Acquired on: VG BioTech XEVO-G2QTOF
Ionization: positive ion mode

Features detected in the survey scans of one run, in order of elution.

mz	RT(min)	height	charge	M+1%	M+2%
169.974	4.05	3.1e2	-	-	-
355.101	4.05	1.4e2	-	-	-
167.106	4.05	1.3e2	-	-	-
116.070	4.05	1.3e2	-	-	-
734.107	4.06	2.4e2	-	-	-
182.982	4.06	1.8e2	-	-	-
284.123	4.06	1.7e2	-	-	-
408.262	4.06	1.5e2	-	-	-
916.238	4.06	1.2e2	-	-	-
761.247	4.07	1.8e2	1	44	-
572.256	4.08	2.2e2	-	-	-
761.269	4.08	1.9e2	-	-	-
201.148	4.08	1.3e2	-	-	-
149.934	4.08	1.1e2	-	-	-
182.986	4.09	2.8e2	-	-	-
476.205	4.09	1.9e2	-	-	-
779.282	4.09	1.3e2	-	-	-
371.210	4.10	1.7e2	-	-	-
141.959	4.10	1.3e2	-	-	-
221.152	4.13	2.2e2	-	-	-
401.153	4.13	1.4e2	-	-	-
308.091	4.13	1.3e2	-	-	-
447.093	4.14	3.3e2	-	-	-
133.099	4.14	2.0e2	-	-	-
476.184	4.14	1.9e2	-	-	-
251.142	4.14	1.7e2	-	-	-
183.136	4.14	1.4e2	-	-	-
314.140	4.15	2.3e2	-	-	-
186.953	4.15	1.5e2	-	-	-
179.104	4.15	1.0e2	-	-	-
476.193	4.16	2.3e2	-	-	-
839.298	4.17	3.1e2	-	-	-
821.289	4.17	2.4e2	-	-	-
292.157	4.17	1.5e2	-	-	-
671.164	4.17	2.4e2	-	-	-
822.303	4.17	1.4e2	-	-	-
653.162	4.18	1.6e2	-	-	-
209.158	4.18	1.5e2	-	-	-
175.147	4.18	1.4e2	-	-	-
202.951	4.18	1.1e2	-	-	-
